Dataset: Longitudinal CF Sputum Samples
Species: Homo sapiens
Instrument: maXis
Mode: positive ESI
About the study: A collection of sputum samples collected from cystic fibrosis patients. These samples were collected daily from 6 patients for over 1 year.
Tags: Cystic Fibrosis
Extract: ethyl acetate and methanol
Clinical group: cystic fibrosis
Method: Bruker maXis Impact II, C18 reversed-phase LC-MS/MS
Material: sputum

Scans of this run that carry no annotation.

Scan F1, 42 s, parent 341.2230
strong (>30%): 110.0709
medium (5-30%): 84.0798 93.0450 125.0715 129.1011 136.0740 140.0796 169.0992 185.1268 191.1188 201.1229 205.1059 226.1569 229.1573 230.1619 231.0942 236.1712 263.1772 269.1966 274.2145 276.1691 280.1652 284.1924 297.1895 309.1477 315.2056 319.7211 332.7087

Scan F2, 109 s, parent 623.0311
strong (>30%): 540.0086 558.0240 623.0363
medium (5-30%): 119.0203 164.9357 208.9678 269.1228 273.0688 280.0374 333.9424 354.9665 381.9395 391.9774 392.0402 393.9736 414.1859 423.0132 429.8499 434.9374 435.0794 451.0653 476.1760 477.9876 540.1417 610.8798

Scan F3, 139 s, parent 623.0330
strong (>30%): 186.1205 216.0868 276.9985 395.9560 442.0597 485.9786 540.0120 541.0358 558.0076 623.0315
medium (5-30%): 236.9802 287.9418 290.8450 311.0060 311.9626 336.9275 339.0515 340.9248 388.1304 410.0768 428.8314 468.8097 477.9865 498.9703

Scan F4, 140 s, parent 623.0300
strong (>30%): 188.0669 331.9602 517.2725 540.0101 623.0268
medium (5-30%): 102.0568 184.0934 204.0609 267.9926 296.8784 352.9807 415.9645 426.9950 435.9339 442.2282 456.0024 463.7868 475.9977 532.1522 549.0515 558.0085 609.2870

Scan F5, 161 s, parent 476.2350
strong (>30%): 156.0777 229.1187 243.1337 253.1293 476.2286
medium (5-30%): 129.0989 159.0786 159.1122 186.0880 189.1192 197.0974 201.1235 203.1010 217.0797 219.1331 228.0949 228.1329 231.0989 233.1461 244.0932 245.0808 254.1310 336.1551 339.1206 339.6776 454.2257 467.7274 472.2394

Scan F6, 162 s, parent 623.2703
strong (>30%): 129.1035 337.1494 442.1911 623.2673
medium (5-30%): 130.0921 185.0931 203.1025 208.1119 226.1188 229.1507 231.0977 240.1348 243.1414 258.1415 323.1889 328.1451 344.1133 355.1613 414.1911 415.2070 441.1728 442.2446 443.1912 475.9856 527.7325 570.2388 590.8130 606.2479

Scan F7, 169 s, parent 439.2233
strong (>30%): 110.0710 143.1164 215.1387 267.1095 354.1714 354.6729
medium (5-30%): 129.1010 136.0741 159.0766 169.0983 171.1127 187.1078 199.1090 203.1028 213.0850 221.1062 227.1039 229.1557 235.1144 239.1104 290.1623 334.1876 352.1978 355.1744 356.1458 378.1412 396.1548 424.1506

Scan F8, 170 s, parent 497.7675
strong (>30%): 129.1006 197.1284 240.1353 243.1289 369.1774
medium (5-30%): 84.0784 110.0678 120.0832 126.0556 127.0884 136.0733 166.0840 195.1129 205.0982 222.1215 229.1538 235.1120 251.1109 253.0931 268.1423 273.1646 286.1398 323.1716 341.1794 351.1616 370.1813 387.1892 399.2330

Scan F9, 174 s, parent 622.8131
strong (>30%): 203.1021
medium (5-30%): 172.0702 182.0869 204.1078 301.1176 359.1122 424.1411 437.1898 441.1708 456.1963 459.2022 464.7173 465.2223 488.1589 507.2632 521.2640 620.3179 621.3129 622.8044
weak (<5%): 195.1224 231.0895 263.1318 387.1805 447.2053 503.2789 522.2628 587.2522 619.3075

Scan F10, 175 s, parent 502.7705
strong (>30%): 101.0677 129.0988 157.1307 189.1238 195.0793 197.1276 201.1264 215.1385 217.0820 227.1045 229.1561 230.1094 240.1364 243.1320 245.0775 286.1736 294.1754 299.1707 313.1844 341.1768 344.1895 372.1808 386.2021 399.7085 408.7085 435.2283 444.2393 500.2715

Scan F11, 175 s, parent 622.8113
strong (>30%): 203.1013
medium (5-30%): 86.0957 133.1045 204.1033 230.0750 231.0958 244.0932 359.1121 391.1708 416.1990 422.1725 441.1671 456.2095 464.7126 465.2246 503.2866 507.2617 521.2607 521.7512 589.2373 604.2786 605.2625 613.7758 619.3379 620.2608 620.3091 621.2853 622.8150

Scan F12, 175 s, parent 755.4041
strong (>30%): 230.1140 343.1998 413.2123 498.2967 526.2947 755.4060
medium (5-30%): 129.0676 129.1001 200.1028 231.1132 269.1664 304.1477 314.1413 314.1746 325.1507 341.1391 344.1994 378.1659 385.2166 398.2355 415.2668 427.2603 499.3085 509.2662 515.2438 527.2910 722.3542 738.3676

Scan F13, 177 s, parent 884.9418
strong (>30%): 244.1267 331.1587
medium (5-30%): 227.1244 252.1319 274.0933 310.1482 429.2780 435.6967 440.7449 501.1783 501.2735 516.2546 528.2836 530.2711 531.2065 538.2004 565.3246 566.2547 641.3570 643.3760 675.7330 697.3415 716.4698 880.1869 881.4261 882.3898 882.4547 883.4095

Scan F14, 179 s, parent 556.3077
strong (>30%): 230.1135
medium (5-30%): 110.0698 120.0813 129.1030 133.0602 136.0762 155.0818 159.1146 185.0983 186.0955 197.1270 199.1021 201.1274 212.1042 213.0854 214.1181 215.1308 226.1168 228.1353 229.1539 231.1102 249.1239 299.2000 311.1295 325.1925 343.1960 357.1769 427.1661

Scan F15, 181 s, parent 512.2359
strong (>30%): 110.0712 116.0695 136.0759 175.1065 215.1386 217.0821 242.1471 251.1491 361.1969
medium (5-30%): 120.0792 129.1023 141.0629 201.1225 203.0989 211.0833 216.0976 231.0782 239.1185 243.1323 264.1422 267.1099 268.1108 279.0919 326.2007 341.1475 391.2354 426.2383 509.2605

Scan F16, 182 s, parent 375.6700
strong (>30%): 120.0789 129.1017 185.0539 201.1219 203.0648 241.1294
medium (5-30%): 84.0853 110.0690 115.0504 127.0854 136.0776 139.0892 143.1152 159.0893 185.0968 197.1308 212.0952 213.0839 214.1534 215.1389 230.1150 231.1005 240.1326 258.1575 260.1978 263.1392 343.1271 371.2391

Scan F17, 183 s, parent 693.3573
strong (>30%): 373.2072
medium (5-30%): 129.0994 136.0774 155.0808 181.0967 201.1217 219.1328 229.1556 256.1275 276.1543 278.1494 321.1584 322.1588 355.1993 374.2108 435.1891 693.3531
weak (<5%): 110.0708 115.0851 132.0990 185.0907 235.1192 253.1215 274.1382 280.1697 559.2484 690.3673 691.3610

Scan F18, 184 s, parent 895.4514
strong (>30%): 895.4480
medium (5-30%): 413.2399 693.3513
weak (<5%): 130.0507 158.0475 203.1033 204.1010 295.1594 349.1978 373.2383 382.2063 447.2403 473.2693 483.2494 536.2887 580.2771 661.3491 665.3538 669.7987 676.3295 677.3672 694.3767 695.3569 746.3468 790.3884 892.4421 892.4764 893.4026

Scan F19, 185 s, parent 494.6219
strong (>30%): 129.1023 195.0839 230.1131 243.1337 456.2901
medium (5-30%): 119.0831 120.0781 136.0758 173.0872 175.1171 187.1066 197.1274 215.1029 215.1366 229.1530 230.0758 231.1133 233.1121 260.1560 263.1376 281.1077 281.1461 386.1792 399.2301 439.2674 457.2934 471.2685 492.2803

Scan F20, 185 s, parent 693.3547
strong (>30%): 136.0778 373.2094 690.3486 691.3484
medium (5-30%): 115.0873 120.0788 127.0878 141.0643 185.0928 201.1217 203.1000 215.1375 219.1311 229.1599 243.1373 251.1046 267.1136 279.1375 321.1519 355.1975 356.1927 358.1752 372.1938 374.2115 417.1778 435.1994 437.1935 582.3231

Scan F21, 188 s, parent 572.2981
strong (>30%): 187.1067 215.1371 229.1545
medium (5-30%): 120.0789 129.1045 166.0864 197.1285 201.1245 203.1056 213.0847 229.1224 230.1587 231.0983 243.1303 274.1387 313.1833 326.1300 328.2209 330.1748 343.1604 344.1438 416.1969 442.2318 456.2021 464.7223 507.2656 507.7756 521.7670

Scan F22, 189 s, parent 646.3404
strong (>30%): 186.0855 201.1225 203.1049 215.1397 226.1169 229.1549 243.1345 252.1019 269.1268 270.1105 287.1331 381.1384 398.1668 399.1507 400.1525 416.1743 512.2303
medium (5-30%): 110.0697 115.0877 120.0821 136.0746 197.1298 227.1229 230.1537 231.1714 244.1254 285.1513 643.3801

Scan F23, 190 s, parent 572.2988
strong (>30%): 187.1056 229.1542
medium (5-30%): 129.1024 132.1008 183.1482 197.1260 201.1225 203.1038 215.1384 217.1126 231.0997 243.1397 245.0732 274.1364 300.1526 300.1905 313.1900 328.2233 344.1466 442.2318 456.2250 456.7038 464.7188 507.2678 507.7661 513.2557 570.3105 572.2990

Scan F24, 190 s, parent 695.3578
strong (>30%): 695.3588
medium (5-30%): 86.0951 182.0788 215.1403 216.1437 217.0829 279.0854 279.1309 383.2270 384.1907 415.2516 434.1951 435.1917 436.2003 437.1881 445.2737 451.2300 454.2650 481.2109 482.2128 514.2585 515.2266 574.3047 588.3004 682.6484 692.3603 693.3314 693.3973

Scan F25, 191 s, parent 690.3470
strong (>30%): 435.1873
medium (5-30%): 150.0578 157.0952 157.1330 169.0939 173.1241 185.0927 185.1296 189.0844 201.1223 215.1387 229.1514 233.0944 251.1051 268.1269 286.1384 338.1346 349.1334 357.1735 387.2235 417.1811 422.2493 436.1920 449.2396 506.2296 507.2446 688.3788 690.3556

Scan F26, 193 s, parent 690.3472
strong (>30%): 435.1892
medium (5-30%): 129.0990 157.0976 157.1330 185.0923 185.1280 230.1124 233.0933 243.1312 244.1335 251.1051 268.1284 286.1404 338.1335 387.2209 399.1721 417.1773 418.1811 436.1917 440.1828 506.2317 553.2618 688.3463 688.4003 690.3376
weak (<5%): 136.0733 229.1544 357.1758

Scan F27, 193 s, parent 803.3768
strong (>30%): 242.1113 415.2562 424.2173 472.2769 555.1984 650.2739 668.2891 669.2864 686.3018 687.3110 803.3740
medium (5-30%): 202.0831 229.1542 230.1578 245.0724 355.1889 371.1219 395.1919 399.1649 414.2311 416.2572 498.3069 519.1873 559.3107 640.2816 673.3035 801.4166 801.4760

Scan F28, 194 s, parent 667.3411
strong (>30%): 230.1135 297.1548
medium (5-30%): 120.0786 129.1002 136.0773 201.1222 212.1026 213.0863 215.1393 229.1175 229.1540 231.1167 279.0856 325.1499 326.1530 343.1993 665.3282
weak (<5%): 155.0791 182.0880 226.1188 227.1036 233.1303 279.1647 344.1671 358.1591 389.1814 438.2394 664.3635

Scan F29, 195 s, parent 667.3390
strong (>30%): 230.1138 297.1562
medium (5-30%): 110.0723 136.0751 201.1218 213.0895 227.1044 229.1515 231.1183 279.1382 298.1610 325.1492 326.1531 343.1986 438.2385
weak (<5%): 101.0691 129.0994 175.0904 182.0787 183.1469 212.0984 215.1364 230.1493 371.1718 410.2364 580.2881 660.4183 664.3423

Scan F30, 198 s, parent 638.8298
strong (>30%): 414.2333
medium (5-30%): 113.0719 136.0766 158.0928 215.1387 229.1487 230.1113 243.1318 365.1832 382.2091 383.2015 400.2249 413.2143 415.2318 464.2578 481.2711 493.1970 499.2862 517.7675 526.2946 535.2892 564.2361 608.3200 629.8206 636.2855 636.3585 637.2980 638.8361
